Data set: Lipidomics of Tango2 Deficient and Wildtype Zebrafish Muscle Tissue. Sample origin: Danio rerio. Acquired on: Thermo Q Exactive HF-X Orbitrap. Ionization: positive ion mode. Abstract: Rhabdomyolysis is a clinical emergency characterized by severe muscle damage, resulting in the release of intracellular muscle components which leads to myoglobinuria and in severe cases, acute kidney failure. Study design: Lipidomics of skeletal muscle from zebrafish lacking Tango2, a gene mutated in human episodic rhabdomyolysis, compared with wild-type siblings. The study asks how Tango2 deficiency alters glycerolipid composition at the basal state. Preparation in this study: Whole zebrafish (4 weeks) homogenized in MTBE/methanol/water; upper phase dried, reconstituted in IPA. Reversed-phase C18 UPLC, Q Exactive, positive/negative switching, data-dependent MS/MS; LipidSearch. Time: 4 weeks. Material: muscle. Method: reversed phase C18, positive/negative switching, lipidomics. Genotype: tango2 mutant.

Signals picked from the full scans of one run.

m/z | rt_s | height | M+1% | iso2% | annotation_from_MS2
800.617 | 671 | 5.1e7 | 50 | - | C45H87NO8P+
838.633 | 671 | 3.2e7 | 51 | 14 |
752.561 | 675 | 1.3e7 | 50 | - |
772.623 | 678 | 1.1e7 | 49 | - |
856.644 | 679 | 1.7e7 | 54 | 18 |
850.633 | 679 | 1.2e7 | 53 | 19 | C49H88NO8P [M+H]+
615.496 | 682 | 1.7e7 | 44 | 8 |
641.512 | 682 | 1.6e7 | 42 | - |
820.586 | 682 | 1.6e7 | 53 | 16 | C47H83NO8P+
575.504 | 682 | 1.3e7 | 43 | - | C37H68O5 [M+H-H2O]+
601.520 | 682 | 1.3e7 | 47 | - |
337.274 | 682 | 1.2e7 | 24 | - | C21H37O3+
762.601 | 684 | 7.9e8 | 47 | 12 | PC 34:0, C42H84NO8P [M+H]+
814.633 | 684 | 1.4e8 | 50 | - | C46H88NO8P [M+H]+
784.584 | 684 | 3.5e7 | 50 | - | C42H84NNaO8P+
838.632 | 684 | 1.5e7 | 53 | - |
768.609 | 684 | 1.3e7 | 45 | 15 |
788.617 | 685 | 2.8e9 | 50 | 14 | PC 36:1, C44H86NO8P [M+H]+
810.599 | 685 | 1.3e8 | 46 | 14 |
785.654 | 685 | 6.9e7 | 48 | 12 | C45H90N2O6P+
822.638 | 685 | 5.3e7 | 52 | 13 | PC O-40:5, C48H88NO7P [M+H]+
1576.228 | 685 | 5.0e7 | 105 | 58 |
794.625 | 685 | 4.4e7 | 49 | 13 |
1550.211 | 685 | 3.2e7 | 97 | 48 |
826.572 | 685 | 2.7e7 | 45 | 20 | C44H86KNO8P+
751.525 | 685 | 1.0e7 | 36 | - |
992.712 | 688 | 1.1e8 | 70 | 24 | C60H98NO8P [M+H]+
816.642 | 688 | 2.3e7 | 37 | 11 |
840.649 | 689 | 3.3e7 | 50 | 17 |
759.639 | 690 | 5.4e7 | 43 | 10 | SM 38:1;O2, C43H87N2O6P [M+H]+
814.596 | 690 | 3.6e7 | 52 | 15 |
811.670 | 690 | 3.1e7 | 50 | 15 | C47H92N2O6P+
778.576 | 690 | 3.1e7 | 46 | - | C45H81NO7P+
673.577 | 690 | 2.2e7 | 48 | 13 | C43H77O5+
876.649 | 690 | 1.2e7 | 58 | 16 |
548.541 | 692 | 1.6e7 | 41 | - | Cer 36:1;O2, C36H71NO3 [M+H-H2O]+
1018.728 | 694 | 1.1e9 | 69 | 25 |
1040.709 | 694 | 2.9e7 | 60 | 24 |
641.512 | 694 | 1.5e7 | 44 | - |
1024.735 | 694 | 1.1e7 | 66 | - |
570.548 | 696 | 2.2e8 | 39 | 8 |
610.540 | 696 | 2.0e8 | 41 | 8 |
346.333 | 696 | 1.0e8 | 24 | 3 |
605.585 | 696 | 6.9e7 | 39 | 8 |
299.258 | 696 | 6.9e7 | 21 | - |
594.567 | 696 | 4.8e7 | 39 | 8 |
626.514 | 696 | 2.4e7 | 34 | 10 |
569.542 | 696 | 1.7e7 | - | - |
609.534 | 696 | 1.4e7 | - | - |
1182.118 | 696 | 1.2e7 | 76 | 32 |
1198.092 | 696 | 1.2e7 | 73 | 34 |
605.551 | 697 | 5.7e7 | 43 | 10 | C39H74O5 [M+H-H2O]+
746.570 | 697 | 5.6e7 | 52 | - |
823.671 | 698 | 1.7e7 | 50 | 15 |
864.649 | 698 | 1.6e7 | 50 | - | C50H90NO8P [M+H]+
691.528 | 700 | 2.9e7 | 45 | 12 |
686.573 | 700 | 1.7e7 | 48 | 12 | C43H76NO5+
669.547 | 700 | 1.4e7 | 49 | 13 | C43H73O5+
341.305 | 700 | 1.0e7 | 24 | - |
565.568 | 704 | 1.4e8 | 40 | 8 |
776.618 | 704 | 3.4e7 | 46 | 14 | PC 35:0, C43H86NO8P [M+H]+
310.311 | 704 | 3.1e7 | 21 | - |
282.280 | 704 | 2.8e7 | 21 | - |
587.550 | 704 | 1.6e7 | - | - |
797.655 | 704 | 1.2e7 | 49 | - | C46H90N2O6P+
802.634 | 705 | 4.8e7 | 49 | 14 | C45H89NO8P+
916.681 | 707 | 1.6e7 | 59 | - | C54H94NO8P [M+H]+
890.666 | 709 | 1.4e7 | 55 | 20 | C52H93NO8P+
773.655 | 711 | 2.9e7 | - | - | SM 39:1;O2, C44H89N2O6P [M+H]+
774.638 | 711 | 2.1e7 | 54 | 12 |
798.602 | 711 | 1.1e7 | 46 | 15 |
667.529 | 715 | 3.0e7 | 44 | 11 |
662.573 | 715 | 1.4e7 | 48 | 11 | C41H76NO5+
645.547 | 715 | 1.2e7 | 45 | - |
341.306 | 715 | 1.1e7 | 21 | - | C21H41O3+
551.504 | 715 | 9.5e6 | 41 | 8 |
577.520 | 716 | 1.6e7 | 41 | - | C37H69O4+
603.536 | 716 | 1.1e7 | 41 | - | C39H72O5 [M+H-H2O]+
617.513 | 718 | 1.7e7 | 38 | 9 |
339.290 | 718 | 1.4e7 | 22 | - | C21H39O3+
643.528 | 718 | 1.0e7 | 42 | - |
842.665 | 721 | 3.0e7 | 54 | 16 | PC 40:2, C48H92NO8P [M+H]+
816.649 | 722 | 1.3e8 | 52 | 15 | PC 38:1, C46H90NO8P [M+H]+
1020.743 | 723 | 1.1e8 | 69 | 25 | C62H103NO8P+
790.633 | 723 | 7.5e7 | 48 | 12 | PC 36:0, C44H88NO8P [M+H]+
669.630 | 725 | 1.4e7 | - | - |
670.634 | 725 | 1.3e7 | 36 | 9 |
813.686 | 726 | 1.4e8 | 52 | 15 |
967.881 | 726 | 2.9e7 | 71 | 28 |
868.680 | 726 | 2.1e7 | 56 | 17 |
667.614 | 726 | 1.5e7 | 51 | - |
787.670 | 729 | 1.2e8 | 49 | 13 |
1046.759 | 729 | 3.6e7 | 72 | 26 |
1266.134 | 733 | 2.1e7 | 91 | 43 |
804.649 | 740 | 1.3e7 | 50 | 35 | C45H90NO8P [M+H]+
825.686 | 740 | 1.2e7 | 50 | - | C48H94N2O6P+
830.665 | 740 | 9.9e6 | 49 | - | C47H93NO8P+
772.275 | 743 | 1.4e7 | 72 | 60 |
593.599 | 744 | 6.6e7 | 42 | 9 |
310.311 | 744 | 2.4e7 | 22 | - |
